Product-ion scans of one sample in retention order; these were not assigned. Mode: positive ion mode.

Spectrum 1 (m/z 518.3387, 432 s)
masses <- c(515.3480, 375.1974, 516.3400, 491.2924, 482.3139, 319.2285, 175.1372, 516.3796, 515.2654)
heights <- c(100, 79, 70, 57, 50, 46, 43, 41, 40)

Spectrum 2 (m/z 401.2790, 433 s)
masses <- c(151.0795, 191.1102, 152.0842, 123.0842, 205.1252, 177.0947, 137.0626, 192.1146, 121.1045, 107.0912)
heights <- c(100, 29, 11, 7, 7, 7, 6, 4, 4, 4)

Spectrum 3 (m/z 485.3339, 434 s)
masses <- c(341.3062, 483.3513, 482.3268, 485.3289, 483.3130, 482.2898, 342.3091, 149.1008, 121.1081, 447.2563, 448.2599, 123.1223, 107.0921, 161.1349, 150.1055, 307.1590, 389.2236, 135.1199, 149.1413, 147.1227, 151.0792)
heights <- c(100, 70, 60, 54, 48, 43, 41, 38, 37, 37, 37, 31, 30, 29, 28, 26, 25, 25, 25, 24, 24)

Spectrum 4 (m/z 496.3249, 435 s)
masses <- c(155.0150, 116.0743, 98.9887, 99.0867, 447.2565, 467.3120, 95.0905, 165.0919, 81.0754, 131.0730, 494.3160, 331.2315, 389.2100, 161.1400, 109.1062, 121.1066)
heights <- c(100, 46, 40, 12, 11, 10, 10, 10, 8, 8, 7, 7, 7, 7, 7, 7)

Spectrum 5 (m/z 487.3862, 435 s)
masses <- c(485.3611, 485.3237, 447.2570, 189.1659, 175.1108, 165.0936, 389.2084, 207.1071)
heights <- c(100, 78, 72, 56, 53, 52, 49, 44)

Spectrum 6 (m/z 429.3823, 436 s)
masses <- c(151.0794, 149.1008, 413.3425, 135.1210, 191.1097, 152.0844, 107.0896, 133.1041, 161.1377, 123.1218, 149.1366, 95.0903, 163.1523, 109.1059, 135.0852, 191.1878, 81.0754, 175.1138, 147.1188, 150.1041, 427.2806, 412.3627)
heights <- c(100, 72, 18, 18, 14, 14, 13, 11, 11, 10, 10, 10, 9, 9, 8, 8, 8, 8, 7, 7, 6, 6)

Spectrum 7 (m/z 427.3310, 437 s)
masses <- c(151.0793, 191.1108, 135.1208, 149.0992, 152.0842, 175.1143, 205.1275, 165.0946, 163.0792, 109.1068, 135.0845)
heights <- c(100, 22, 10, 9, 6, 6, 6, 5, 4, 4, 4)

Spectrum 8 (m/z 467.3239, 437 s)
masses <- c(317.2477, 465.3017, 151.0798, 318.2479, 155.0169, 194.1329, 149.0987)
heights <- c(100, 18, 17, 14, 11, 8, 5)

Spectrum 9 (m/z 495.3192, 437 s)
masses <- c(155.0135, 98.9892, 173.0238, 493.2985, 119.0907, 86.1045, 69.0751, 389.2126, 81.0756, 223.1124, 117.0946, 135.1242, 477.3032, 479.3460, 467.3135)
heights <- c(100, 27, 17, 16, 12, 12, 11, 11, 11, 10, 10, 10, 10, 10, 10)

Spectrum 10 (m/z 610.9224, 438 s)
masses <- c(131.0746, 577.3745, 311.2213, 577.8784, 103.0810, 117.0959, 609.3605, 189.1163, 319.2227, 137.0646, 608.4305, 175.1356, 279.2340, 578.3767, 99.0865, 607.4468, 607.3845, 123.1217, 353.2634, 339.2411, 357.2281, 121.1064)
heights <- c(100, 61, 42, 34, 29, 24, 21, 20, 18, 17, 17, 13, 13, 12, 12, 12, 11, 10, 10, 10, 10, 9)

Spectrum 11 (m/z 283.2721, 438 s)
masses <- c(281.2509, 135.1217, 107.0906, 149.1377, 95.0905, 97.1064, 81.0753, 121.1051, 83.0914, 93.0752, 225.1891, 109.1052, 69.0764, 97.0701, 163.1523, 125.0999, 79.0604, 111.0858, 139.1166, 153.1317, 167.1118, 177.1670)
heights <- c(100, 27, 24, 20, 19, 19, 18, 18, 17, 16, 16, 16, 11, 10, 9, 9, 9, 9, 6, 6, 6, 6)

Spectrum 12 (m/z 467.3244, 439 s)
masses <- c(317.2486, 465.2970, 318.2532, 194.1326, 151.0803, 149.0992, 152.0853, 319.2546, 191.1104)
heights <- c(100, 38, 23, 15, 11, 9, 6, 6, 5)

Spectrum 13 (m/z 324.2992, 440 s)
masses <- c(95.0909, 306.2825, 81.0756, 109.1063, 93.0752, 307.2668, 105.0748, 67.0600, 79.0601, 123.1219, 107.0905, 133.1058, 62.0670, 121.1058, 135.1215, 91.0584, 147.1206, 83.0905, 263.2405, 119.0899, 98.0660, 69.0763)
heights <- c(100, 78, 72, 50, 37, 27, 25, 22, 21, 20, 20, 20, 19, 19, 17, 17, 16, 14, 13, 13, 12, 11)

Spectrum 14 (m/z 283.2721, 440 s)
masses <- c(281.2506, 95.0916, 149.1382, 93.0748, 121.1046, 135.1222, 107.0899, 83.0909, 97.1063, 97.0700, 109.1063, 111.0849, 225.1904, 163.1520, 139.1160, 111.1211, 177.1661, 153.1324, 81.0758, 69.0760, 79.0593, 247.2467)
heights <- c(100, 23, 23, 22, 22, 21, 20, 17, 17, 15, 14, 13, 12, 12, 10, 9, 7, 7, 7, 7, 6, 5)

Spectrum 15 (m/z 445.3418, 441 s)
masses <- c(151.0794, 191.1113, 197.0847, 205.1260, 152.0820, 177.0950, 165.0963, 189.0953, 135.1219, 109.1060, 149.1014, 133.1071, 123.0849, 107.0909, 192.1144)
heights <- c(100, 24, 14, 12, 11, 9, 7, 7, 6, 6, 6, 5, 4, 4, 4)

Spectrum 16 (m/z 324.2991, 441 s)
masses <- c(95.0908, 186.2257, 306.2810, 81.0758, 109.1064, 93.0750, 133.1060, 107.0904, 67.0612, 307.2692, 123.1211, 121.1066, 105.0758, 79.0609, 161.1365, 147.1213, 91.0592, 135.1237, 62.0667, 83.0915, 119.0906, 184.2097)
heights <- c(100, 94, 81, 70, 51, 31, 31, 29, 27, 23, 22, 21, 21, 20, 18, 18, 17, 16, 16, 14, 11, 10)

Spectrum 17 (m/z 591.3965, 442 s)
masses <- c(151.0799, 191.1105, 175.0788, 117.0962, 480.3607, 152.0832, 217.0897, 589.3979, 291.0857, 175.1355, 555.3687, 562.3752, 148.0087, 141.0237, 463.2513, 205.1254, 103.0444, 108.0899, 579.3303, 247.1032, 343.1665, 202.0899)
heights <- c(100, 33, 19, 15, 14, 12, 9, 9, 8, 6, 6, 6, 6, 5, 5, 5, 5, 5, 5, 5, 5, 4)

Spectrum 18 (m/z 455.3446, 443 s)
masses <- c(115.0416, 453.2621, 165.0989, 121.1061, 107.0902, 175.1501, 123.1236, 81.0760, 133.1066, 147.1206, 163.1595, 109.1046, 95.0904, 137.1367, 159.1206)
heights <- c(100, 46, 41, 40, 39, 32, 32, 29, 27, 26, 22, 20, 20, 19, 18)

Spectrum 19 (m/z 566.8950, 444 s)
masses <- c(175.1368, 165.0952, 117.0959, 535.3073, 540.3558, 103.0450, 419.2268, 157.1303, 361.1848, 99.0849, 233.1806, 87.0494, 477.2691, 157.1087, 565.3265, 533.3553, 126.0234, 205.1088, 255.1634, 186.1270, 565.2359, 108.0915)
heights <- c(100, 84, 71, 37, 34, 31, 31, 29, 29, 23, 22, 21, 20, 19, 19, 17, 16, 15, 15, 15, 14, 13)

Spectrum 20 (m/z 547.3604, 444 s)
masses <- c(117.0963, 236.0795, 103.0440, 175.1382, 433.2416, 184.0775, 87.0494, 518.8495, 511.8395, 491.2885, 487.2812, 331.2108, 545.3511, 375.2065, 523.3336, 518.3390, 115.0820, 233.1810, 524.3396, 313.2023, 511.3285, 513.3374)
heights <- c(100, 84, 68, 63, 57, 56, 55, 46, 46, 42, 37, 37, 35, 34, 34, 31, 31, 31, 30, 29, 28, 28)

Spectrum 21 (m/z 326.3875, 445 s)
masses <- c(186.2260, 187.2300, 184.2108, 95.0913, 306.2833)
heights <- c(100, 13, 12, 5, 5)

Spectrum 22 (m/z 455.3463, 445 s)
masses <- c(149.1365, 453.2615, 115.0426, 135.1190, 121.1028, 151.0815, 161.1339, 229.2002, 107.0900, 201.1671, 363.2825, 165.0961, 159.1212, 205.1306, 147.1232, 149.1001, 145.1071)
heights <- c(100, 78, 76, 75, 64, 61, 55, 54, 53, 51, 49, 46, 44, 43, 43, 42, 42)

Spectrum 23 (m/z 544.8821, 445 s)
masses <- c(117.0959, 491.2833, 236.0800, 175.1377, 375.1995, 161.0845, 233.1801, 313.2002, 518.3436, 371.2431, 543.3589, 131.0752, 157.1261, 543.3199, 103.0439, 433.2466, 524.3900, 543.2347, 255.1617, 508.3390, 519.3472, 523.3271)
heights <- c(100, 62, 61, 58, 54, 46, 36, 36, 36, 35, 34, 33, 33, 33, 30, 28, 27, 27, 26, 24, 24, 24)

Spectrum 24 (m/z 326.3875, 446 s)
masses <- c(186.2263, 187.2308, 184.2090, 81.0754, 109.1059, 306.2826, 149.1024)
heights <- c(100, 9, 7, 6, 4, 4, 4)

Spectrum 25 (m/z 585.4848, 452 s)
masses <- c(279.2347, 583.3596, 261.2234, 280.2376, 297.2456, 583.8599, 165.0953, 109.1059, 123.1213, 253.2188, 567.4574, 235.2107, 243.2153, 547.3500, 217.1994, 95.0913, 135.1210, 161.1365, 131.0750, 149.1370, 137.1374, 147.1214)
heights <- c(100, 28, 25, 24, 23, 15, 13, 13, 11, 10, 9, 9, 8, 8, 8, 8, 7, 7, 6, 6, 6, 5)

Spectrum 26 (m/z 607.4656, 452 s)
masses <- c(165.0952, 337.2370, 166.0986, 605.3699, 338.2418)
heights <- c(100, 36, 11, 10, 8)

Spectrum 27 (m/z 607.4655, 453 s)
masses <- c(165.0952, 337.2383, 605.3675, 338.2401, 166.0986, 117.0970, 306.0791, 177.1314, 605.8645, 293.2080, 131.0761)
heights <- c(100, 49, 12, 11, 11, 6, 6, 5, 5, 4, 4)

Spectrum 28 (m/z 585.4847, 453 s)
masses <- c(279.2347, 583.3577, 261.2241, 297.2458, 280.2379, 131.0757, 109.1060, 243.2143, 217.1980, 583.8600, 235.2101, 135.1234, 161.1397, 123.1205, 121.1066, 137.1361, 567.4680, 253.2215, 95.0915, 165.0954, 547.3466, 107.0904)
heights <- c(100, 27, 27, 27, 25, 15, 14, 13, 12, 12, 12, 11, 11, 10, 9, 9, 8, 8, 8, 8, 7, 7)

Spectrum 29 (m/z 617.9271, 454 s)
masses <- c(540.0113, 117.0944, 175.1377, 584.3831, 477.9923, 131.0766, 558.0159, 103.0438, 233.1763, 133.0897, 463.2453, 186.1272, 118.0969, 591.8906, 444.3557, 157.1050, 389.2610, 615.3992, 616.3875, 87.0505, 455.9848, 195.0045)
heights <- c(100, 100, 94, 59, 58, 56, 55, 47, 46, 42, 36, 34, 34, 34, 33, 32, 31, 31, 31, 29, 28, 25)

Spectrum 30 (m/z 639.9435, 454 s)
masses <- c(165.0959, 117.0954, 175.1367, 233.1771, 103.0452, 636.4252, 166.0991, 391.1973, 186.1292, 449.2394, 469.3599, 636.9260, 131.0762, 176.1494, 447.2952, 606.9007, 117.0616, 333.1488, 118.0983, 133.0900, 123.1218, 147.0676)
heights <- c(100, 71, 38, 31, 20, 17, 16, 13, 13, 12, 12, 11, 11, 10, 9, 9, 9, 9, 9, 9, 9, 8)

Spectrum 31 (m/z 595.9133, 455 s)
masses <- c(117.0951, 175.1366, 103.0437, 233.1796, 477.2700, 151.0813, 108.0915, 123.0474, 419.2261, 361.1833, 147.0685, 569.3674, 593.3505, 157.1271, 462.2705, 147.0494, 389.2554, 403.3590, 457.3293, 313.2088, 193.0677, 205.1106)
heights <- c(100, 73, 52, 42, 35, 35, 35, 32, 30, 29, 24, 24, 24, 22, 22, 20, 20, 19, 18, 17, 16, 16)

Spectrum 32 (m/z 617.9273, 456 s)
masses <- c(117.0950, 175.1386, 389.2510, 616.3384, 540.0096, 233.1778, 115.0804, 591.3945, 521.2950, 615.3827, 87.0506, 108.0901, 157.1054, 163.0988, 579.3378, 191.0953, 103.0454, 99.0873, 118.1000, 186.1304, 347.1672, 558.0117)
heights <- c(100, 98, 48, 45, 40, 39, 38, 34, 32, 32, 30, 30, 27, 25, 24, 23, 23, 23, 21, 20, 18, 18)

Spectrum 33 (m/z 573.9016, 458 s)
masses <- c(117.0951, 103.0443, 175.1368, 157.1266, 549.3292, 87.0500, 433.2440, 276.0711, 491.2848, 389.2578, 99.0861, 375.1982, 547.3649, 313.2007, 176.1405, 115.0796, 291.2179, 371.2356, 157.1065, 415.2430, 233.1824, 429.2833)
heights <- c(100, 52, 47, 38, 33, 30, 30, 26, 26, 24, 22, 22, 21, 18, 15, 14, 14, 14, 14, 12, 11, 10)

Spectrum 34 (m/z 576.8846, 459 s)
masses <- c(117.0958, 547.3674, 175.1376, 433.2416, 103.0439, 375.2012, 99.0865, 491.2908, 575.3718, 87.0494, 276.0654, 547.8763, 389.2553, 233.1812, 540.3588, 492.2850, 161.0841, 550.3279, 108.0899, 549.3292, 371.2383, 434.2510)
heights <- c(100, 97, 90, 83, 79, 78, 77, 61, 60, 60, 57, 56, 50, 47, 42, 38, 34, 33, 32, 31, 30, 30)

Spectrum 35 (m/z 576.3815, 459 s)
masses <- c(117.0960, 375.2021, 276.0677, 175.1369, 103.0441, 491.2912, 433.2438, 313.2067, 389.2543, 317.1606, 108.0904, 547.3641, 87.0486, 547.8696, 549.3327, 573.3685, 492.2842, 186.1314, 255.1621, 214.0837, 233.1774, 159.1217)
heights <- c(100, 71, 69, 65, 62, 47, 46, 41, 40, 37, 34, 32, 32, 30, 27, 26, 25, 24, 24, 23, 23, 22)

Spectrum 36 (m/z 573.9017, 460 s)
masses <- c(117.0966, 276.0704, 103.0426, 175.1383, 433.2401, 99.0878, 549.3275, 547.3623, 233.1832, 375.1985, 547.8662, 570.8812, 571.3570, 87.0501, 186.1208, 115.0819, 371.2450, 226.0790, 317.1620, 571.4076, 277.2232, 548.3702)
heights <- c(100, 76, 74, 66, 51, 50, 45, 44, 37, 35, 31, 31, 30, 28, 27, 27, 27, 25, 25, 24, 24, 24)

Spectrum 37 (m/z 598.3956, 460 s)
masses <- c(419.3540, 117.0958, 103.0434, 462.2693, 131.0739, 255.1631, 403.3608, 596.3430, 337.2563, 420.3547, 313.2039, 595.2938, 361.1865, 303.1465, 569.3694)
heights <- c(100, 70, 67, 63, 63, 59, 58, 58, 52, 50, 38, 36, 35, 34, 34)

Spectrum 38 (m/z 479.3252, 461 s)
masses <- c(395.2576, 165.0944, 187.0384, 327.1920, 396.2625, 461.3095, 306.2826, 252.0755, 81.0751)
heights <- c(100, 71, 45, 42, 27, 22, 17, 16, 15)

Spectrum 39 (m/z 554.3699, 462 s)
masses <- c(133.0907, 117.0951, 525.8593, 525.3467, 389.2140, 175.1359, 131.0754, 331.1815, 117.0581, 371.2371, 447.2620, 505.2992)
heights <- c(100, 89, 80, 76, 73, 70, 56, 55, 51, 49, 48, 43)

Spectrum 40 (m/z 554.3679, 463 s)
masses <- c(117.0955, 175.1384, 389.2162, 525.3501, 525.8700, 505.3044, 117.0619, 89.0660, 331.1752, 447.2809, 103.0808, 313.2014, 189.1696)
heights <- c(100, 70, 63, 59, 57, 54, 50, 47, 44, 44, 42, 40, 39)

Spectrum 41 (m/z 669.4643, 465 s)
masses <- c(117.0969, 175.1368, 233.1782, 187.1123, 99.0885, 108.0904, 157.1262, 642.9346, 635.4105, 131.0750, 103.0445, 157.1051, 166.1312, 207.1244, 333.1552, 331.2143, 391.2007, 667.4890, 186.1280, 447.2852)
heights <- c(100, 46, 34, 26, 26, 25, 25, 23, 22, 20, 17, 17, 15, 13, 13, 13, 13, 12, 12, 12)

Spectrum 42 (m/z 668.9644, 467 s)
masses <- c(117.0954, 175.1341, 233.1814, 348.2882, 665.4484, 103.0442, 235.1212, 389.2542, 507.2861, 186.1281, 131.0738, 99.0823, 391.2036, 642.9359, 565.3224, 115.0809, 642.4306, 665.9443, 157.1278, 253.1397, 447.2910, 118.1010)
heights <- c(100, 41, 34, 32, 31, 28, 22, 21, 21, 19, 19, 18, 17, 17, 17, 15, 14, 14, 14, 14, 14, 13)

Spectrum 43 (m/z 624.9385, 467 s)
masses <- c(622.0291, 117.0951, 175.1365, 623.0345, 165.0959, 540.0100, 233.1791, 131.0742, 558.0130, 361.1833, 477.9938, 157.1251, 87.0491, 166.1337, 389.2545, 477.2685, 103.0450, 115.0807, 99.0863)
heights <- c(100, 28, 22, 17, 11, 9, 8, 6, 6, 6, 5, 5, 5, 4, 4, 4, 4, 4, 4)

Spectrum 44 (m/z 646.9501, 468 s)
masses <- c(117.0965, 175.1372, 233.1768, 103.0442, 157.1076, 157.1268, 637.3756, 87.0495, 471.3770, 186.1267, 620.4072, 347.1713, 405.2116, 463.2522, 521.2947, 620.9161, 313.2027, 99.0880, 115.0816, 108.0898, 389.2543, 163.1017)
heights <- c(100, 98, 59, 47, 43, 41, 40, 35, 34, 34, 33, 32, 32, 30, 28, 28, 27, 26, 26, 25, 25, 25)

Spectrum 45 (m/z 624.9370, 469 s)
masses <- c(622.0301, 117.0956, 175.1369, 623.0367, 540.0081, 233.1779, 103.0427, 477.2691, 535.3123, 477.9959, 157.1262, 87.0482, 99.0862, 108.0914, 313.2066, 419.2256, 621.9225, 558.0156, 205.1110, 361.1805, 593.3549, 598.4063)
heights <- c(100, 27, 21, 19, 13, 9, 9, 8, 7, 7, 7, 6, 6, 5, 5, 5, 5, 5, 5, 4, 4, 4)

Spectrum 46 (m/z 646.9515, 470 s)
masses <- c(117.0957, 471.3835, 175.1367, 643.4330, 157.1097, 165.0937, 472.3890, 579.3386, 87.0506, 115.0807, 233.1768, 447.2892, 99.0865, 463.2585, 521.2963, 620.9157, 347.1708, 137.1125, 389.2555, 637.3743, 331.2106, 620.4227)
heights <- c(100, 83, 58, 47, 46, 44, 40, 39, 35, 35, 32, 29, 26, 25, 23, 23, 22, 21, 21, 20, 19, 19)

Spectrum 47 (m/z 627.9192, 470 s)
masses <- c(117.0965, 175.1361, 103.0417, 535.3101, 389.2540, 598.4003, 593.3597, 419.2283, 361.1862, 477.2716, 233.1804, 87.0497, 186.1279, 371.2353, 205.1133, 97.0696, 108.0908, 157.1092, 303.1448, 447.2890, 279.2320, 147.0688)
heights <- c(100, 74, 51, 50, 47, 46, 45, 43, 41, 37, 32, 26, 23, 20, 19, 19, 19, 18, 17, 17, 17, 16)

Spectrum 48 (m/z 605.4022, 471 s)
masses <- c(165.0955, 166.0990, 175.1368, 117.0957, 431.3931, 375.2006, 576.8944, 433.2399, 103.0447, 233.1779, 603.4176, 491.2836, 389.2570, 115.0812, 137.0989, 576.3907, 157.1093)
heights <- c(100, 16, 16, 10, 9, 8, 6, 6, 6, 6, 5, 5, 5, 5, 5, 4, 4)

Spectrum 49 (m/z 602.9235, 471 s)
masses <- c(165.0948, 117.0953, 175.1372, 233.1778, 103.0450, 157.1266, 313.2034, 433.2474, 576.3922, 375.2010, 549.3264, 317.1574, 108.0919, 161.0867, 389.2541, 157.1103, 186.1295, 576.8920, 331.2124, 137.1124, 277.2176, 601.3611)
heights <- c(100, 68, 36, 26, 24, 23, 20, 18, 17, 16, 15, 15, 13, 12, 12, 10, 10, 10, 10, 9, 9, 8)

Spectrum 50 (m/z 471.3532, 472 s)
masses <- c(321.2801, 322.2820, 165.0959)
heights <- c(100, 20, 13)

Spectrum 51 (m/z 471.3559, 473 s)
masses <- c(321.2780, 322.2827, 469.3167, 165.0958)
heights <- c(100, 31, 16, 14)

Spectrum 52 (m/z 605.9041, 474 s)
masses <- c(165.0952, 117.0939, 157.1283, 175.1378, 103.0423, 603.4166, 576.3901, 313.2076, 233.1799, 108.0931, 471.3546, 87.0479, 433.2390, 604.3894, 157.1089, 166.1049)
heights <- c(100, 28, 16, 15, 14, 13, 11, 10, 10, 10, 10, 9, 9, 9, 9, 8)

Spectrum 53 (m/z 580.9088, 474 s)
masses <- c(117.0954, 175.1341, 389.2119, 554.3777, 233.1834, 505.2989, 563.3475, 175.1001, 579.3701, 554.8759, 331.1812)
heights <- c(100, 71, 70, 48, 34, 31, 31, 29, 26, 26, 24)

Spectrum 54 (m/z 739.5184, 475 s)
masses <- c(263.1423, 459.3608, 86.1019, 120.0854, 116.0759, 460.3648, 737.4862, 233.1700, 737.9907, 346.2784, 117.0957, 364.2849, 261.1639, 264.1426, 477.3682, 175.1372, 478.3769, 624.4301, 431.3636, 336.2911, 234.1730, 447.2957)
heights <- c(100, 92, 71, 46, 46, 36, 28, 26, 24, 20, 16, 15, 15, 14, 13, 9, 8, 8, 6, 6, 5, 5)

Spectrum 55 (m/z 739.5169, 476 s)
masses <- c(263.1425, 459.3600, 86.1022, 120.0858, 737.4889, 116.0751, 737.9916, 460.3618, 233.1686, 261.1646, 117.0953, 264.1463, 364.2869, 346.2777, 175.1375, 477.3697, 624.4399, 157.1216, 336.2915, 121.0884, 365.2923, 87.1047)
heights <- c(100, 97, 80, 64, 64, 59, 45, 33, 26, 25, 21, 19, 18, 17, 14, 13, 9, 7, 6, 5, 5, 5)

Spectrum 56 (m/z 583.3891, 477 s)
masses <- c(117.0967, 554.3770, 554.8716, 175.1348, 389.2505, 505.3131, 99.0863, 389.2163, 447.2597, 255.1620, 117.0551)
heights <- c(100, 63, 61, 53, 43, 41, 39, 36, 32, 31, 31)

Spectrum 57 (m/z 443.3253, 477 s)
masses <- c(151.0793, 191.1094, 205.1255, 165.0969, 149.1015, 135.1216, 109.1053, 206.1301, 177.0925, 121.1068, 133.1063, 93.0748, 163.0798, 152.0817, 173.1361, 190.0891, 150.0713, 192.1115, 95.0909, 119.0899, 107.0929, 123.1194)
heights <- c(100, 34, 33, 19, 16, 9, 9, 9, 8, 8, 7, 7, 7, 5, 5, 5, 5, 5, 5, 5, 5, 4)

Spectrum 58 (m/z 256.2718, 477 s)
masses <- c(88.0810, 102.0960, 74.0647, 144.1420, 116.1112, 130.1271)
heights <- c(100, 48, 24, 23, 21, 21)

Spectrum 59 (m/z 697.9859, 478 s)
masses <- c(117.0955, 175.1372, 233.1799, 103.0449, 681.4085, 694.4644, 115.0809, 157.1284, 131.0747, 108.0912, 449.2432, 389.2588, 186.1279, 694.9642, 157.1068, 147.0707, 133.0876, 565.3250, 87.0525, 623.3601, 255.1587, 291.2241)
heights <- c(100, 70, 44, 28, 26, 26, 25, 23, 23, 21, 21, 20, 19, 18, 18, 17, 16, 16, 16, 15, 14, 14)

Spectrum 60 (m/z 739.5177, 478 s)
masses <- c(737.9908, 737.4880, 459.3622, 263.1429, 117.0971, 86.1018, 175.1379, 120.0851, 233.1751, 116.0754, 99.0862, 157.1270, 460.3630, 108.0906, 736.4973)
heights <- c(100, 94, 19, 16, 14, 14, 12, 11, 9, 8, 6, 6, 5, 5, 4)

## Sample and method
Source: Mus musculus
Mass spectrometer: impact
Preparation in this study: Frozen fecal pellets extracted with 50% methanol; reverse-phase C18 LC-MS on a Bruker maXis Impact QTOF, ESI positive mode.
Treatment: Trypanosoma cruzi infection (CL+Luc)
Latitude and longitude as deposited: 32.84 N, 117.26 W
Extract: 50% methanol
Material: feces
Infection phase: post
Method: LC-MS C18 positive ESI, maXis Impact
Health: Chagas disease (infected)
Time: day 7 post-infection
